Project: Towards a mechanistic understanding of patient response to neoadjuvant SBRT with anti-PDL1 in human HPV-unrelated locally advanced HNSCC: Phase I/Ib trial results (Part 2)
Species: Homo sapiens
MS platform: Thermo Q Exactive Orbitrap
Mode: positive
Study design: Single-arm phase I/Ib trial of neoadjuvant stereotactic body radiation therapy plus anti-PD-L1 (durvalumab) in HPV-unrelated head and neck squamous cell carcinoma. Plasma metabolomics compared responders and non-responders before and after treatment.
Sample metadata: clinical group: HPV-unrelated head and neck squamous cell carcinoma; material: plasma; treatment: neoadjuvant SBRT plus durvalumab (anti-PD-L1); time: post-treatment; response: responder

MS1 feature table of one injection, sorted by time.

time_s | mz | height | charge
17 | 85.028 | 2.7e4 | -
17 | 155.994 | 7.3e4 | -
17 | 114.967 | 3.5e4 | -
17 | 199.180 | 3.4e4 | -
17 | 119.014 | 3.4e4 | -
17 | 153.938 | 3.4e4 | -
17 | 133.530 | 3.0e4 | -
17 | 228.232 | 3.0e4 | -
17 | 316.927 | 2.6e4 | -
18 | 112.520 | 1.5e5 | -
18 | 192.967 | 3.4e4 | -
18 | 183.029 | 2.9e4 | -
18 | 304.921 | 2.9e4 | -
18 | 125.060 | 2.4e4 | -
18 | 177.956 | 3.6e4 | -
18 | 179.093 | 3.2e4 | -
19 | 135.927 | 3.7e4 | -
19 | 205.045 | 3.4e4 | -
19 | 153.949 | 3.4e4 | -
19 | 308.898 | 2.8e4 | -
19 | 99.014 | 9.2e4 | -
19 | 241.216 | 2.5e4 | -
19 | 166.943 | 2.8e4 | -
20 | 351.012 | 4.0e4 | -
20 | 253.074 | 3.6e4 | -
20 | 94.065 | 3.0e4 | -
20 | 151.937 | 2.9e4 | -
20 | 237.020 | 3.7e4 | -
20 | 235.169 | 3.6e4 | -
20 | 139.112 | 3.4e4 | -
20 | 200.013 | 3.2e4 | -
20 | 138.055 | 3.1e4 | -
20 | 208.039 | 2.8e4 | -
20 | 157.122 | 2.6e4 | -
20 | 72.937 | 2.5e4 | -
20 | 151.075 | 2.7e4 | -
20 | 165.963 | 2.2e4 | -
21 | 243.070 | 2.9e4 | -
21 | 295.896 | 2.8e4 | -
22 | 170.961 | 3.9e4 | -
22 | 102.066 | 3.0e4 | -
22 | 137.079 | 2.5e4 | -
22 | 143.931 | 4.2e4 | -
22 | 291.951 | 3.8e4 | -
22 | 172.985 | 3.0e4 | -
22 | 88.004 | 2.8e4 | -
22 | 155.991 | 2.7e4 | -
23 | 146.081 | 2.9e4 | -
23 | 215.024 | 2.4e4 | -
24 | 179.093 | 3.5e4 | -
24 | 140.082 | 2.9e4 | -
24 | 172.152 | 3.2e4 | -
24 | 209.154 | 2.9e4 | -
24 | 185.154 | 2.9e4 | -
25 | 86.084 | 3.0e4 | -
25 | 159.006 | 2.9e4 | -
25 | 127.087 | 2.6e4 | -
25 | 238.004 | 2.5e4 | -
25 | 118.050 | 3.4e4 | -
25 | 159.084 | 3.4e4 | -
25 | 181.122 | 3.0e4 | -
25 | 199.180 | 3.0e4 | -
25 | 173.117 | 3.2e4 | -
25 | 155.933 | 3.0e4 | -
25 | 129.066 | 2.9e4 | -
25 | 96.961 | 2.8e4 | -
26 | 210.061 | 4.1e4 | -
26 | 143.107 | 3.8e4 | -
26 | 162.981 | 3.7e4 | -
26 | 102.066 | 3.4e4 | -
26 | 208.039 | 3.1e4 | -
26 | 85.078 | 2.8e4 | -
26 | 132.035 | 8.1e4 | -
26 | 133.530 | 4.9e4 | -
26 | 132.066 | 3.0e4 | -
26 | 91.507 | 2.8e4 | -
26 | 203.971 | 2.6e4 | -
27 | 129.052 | 3.8e4 | -
27 | 304.921 | 3.5e4 | -
27 | 159.102 | 2.5e4 | -
27 | 127.075 | 6.2e4 | -
27 | 195.962 | 4.1e4 | -
27 | 177.956 | 4.1e4 | -
27 | 321.905 | 3.7e4 | -
27 | 73.065 | 3.5e4 | -
27 | 171.138 | 3.2e4 | -
27 | 223.096 | 3.2e4 | -
27 | 88.004 | 3.3e4 | -
28 | 172.152 | 3.3e4 | -
28 | 489.959 | 2.9e4 | -
28 | 99.014 | 8.6e4 | -
28 | 296.863 | 4.8e4 | -
28 | 198.978 | 4.0e4 | -
28 | 181.993 | 3.8e4 | -
28 | 170.949 | 3.8e4 | -
28 | 166.943 | 3.4e4 | -
28 | 151.937 | 3.4e4 | -
28 | 288.866 | 3.2e4 | -
28 | 132.048 | 3.1e4 | -
28 | 320.887 | 2.9e4 | -
28 | 192.967 | 3.9e4 | -
28 | 195.138 | 3.7e4 | -
28 | 130.123 | 3.5e4 | -
28 | 236.938 | 3.4e4 | -
28 | 180.978 | 3.2e4 | -
28 | 291.951 | 3.1e4 | -
28 | 322.887 | 2.9e4 | -
29 | 175.985 | 4.5e4 | -
29 | 315.929 | 3.2e4 | -
29 | 123.117 | 2.8e4 | -
29 | 123.080 | 2.7e4 | -
29 | 168.123 | 3.7e4 | -
29 | 133.097 | 3.0e4 | -
29 | 199.180 | 3.8e4 | -
29 | 204.967 | 3.7e4 | -
29 | 210.009 | 3.2e4 | -
29 | 184.018 | 3.0e4 | -
29 | 213.185 | 2.9e4 | -
29 | 155.070 | 2.8e4 | -
29 | 161.128 | 2.7e4 | -
29 | 137.096 | 2.6e4 | -
30 | 69.994 | 3.7e4 | -
30 | 146.081 | 3.4e4 | -
30 | 126.091 | 3.1e4 | -
30 | 157.122 | 3.0e4 | -
30 | 189.928 | 2.9e4 | -
30 | 173.117 | 2.7e4 | -
30 | 99.014 | 6.9e4 | -
30 | 116.524 | 4.0e4 | -
30 | 225.079 | 3.0e4 | -
30 | 252.943 | 2.6e4 | -
31 | 304.921 | 3.1e4 | -
31 | 169.997 | 3.7e4 | -
31 | 143.931 | 3.3e4 | -
32 | 187.931 | 4.5e4 | -
32 | 215.010 | 4.4e4 | -
32 | 173.081 | 4.1e4 | -
32 | 307.914 | 3.8e4 | -
32 | 155.934 | 3.7e4 | -
32 | 227.200 | 3.6e4 | -
32 | 101.096 | 3.4e4 | -
32 | 193.999 | 3.3e4 | -
32 | 221.994 | 3.3e4 | -
32 | 228.232 | 3.3e4 | -
32 | 181.122 | 3.2e4 | -
32 | 137.079 | 3.0e4 | -
32 | 144.988 | 3.0e4 | -
32 | 166.004 | 2.9e4 | -
32 | 187.008 | 2.8e4 | -
32 | 160.097 | 2.7e4 | -
32 | 144.043 | 2.5e4 | -
32 | 99.014 | 7.8e4 | -
32 | 96.515 | 4.3e4 | -
32 | 291.890 | 4.2e4 | -
32 | 172.985 | 3.4e4 | -
32 | 132.048 | 2.9e4 | -
32 | 107.019 | 2.7e4 | -
32 | 127.087 | 2.6e4 | -
32 | 99.969 | 2.5e4 | -
33 | 127.075 | 6.4e4 | -
34 | 167.963 | 5.3e5 | -
34 | 169.960 | 3.2e5 | -
34 | 180.950 | 2.9e5 | -
34 | 182.948 | 2.6e5 | -
34 | 171.959 | 2.4e5 | -
34 | 121.958 | 1.6e5 | -
34 | 110.522 | 1.6e5 | -
34 | 162.984 | 1.2e5 | -
34 | 109.022 | 9.5e4 | -
34 | 155.994 | 7.6e4 | -
34 | 105.963 | 1.3e5 | -
34 | 271.916 | 4.5e5 | -
34 | 89.507 | 4.0e5 | -
34 | 279.910 | 3.7e5 | -
34 | 312.943 | 2.7e5 | -
34 | 263.933 | 1.4e5 | -
34 | 304.959 | 1.1e5 | -
34 | 322.934 | 1.0e5 | -
34 | 248.900 | 9.5e4 | -
35 | 286.941 | 5.1e5 | -
35 | 101.025 | 4.9e5 | -
35 | 166.064 | 4.8e5 | -
35 | 346.908 | 4.8e5 | -
35 | 362.886 | 4.7e5 | -
35 | 410.950 | 4.6e5 | -
35 | 103.050 | 4.6e5 | -
35 | 328.897 | 4.5e5 | -
35 | 499.882 | 4.4e5 | -
35 | 442.878 | 4.3e5 | -
35 | 273.916 | 4.2e5 | -
35 | 142.052 | 3.4e5 | -
35 | 247.948 | 3.4e5 | -
35 | 154.036 | 2.8e5 | -
35 | 394.973 | 2.8e5 | -
35 | 292.925 | 2.8e5 | -
35 | 359.895 | 2.7e5 | -
35 | 272.961 | 2.7e5 | -
35 | 276.947 | 2.6e5 | -
35 | 314.943 | 2.5e5 | -
35 | 325.951 | 2.5e5 | -
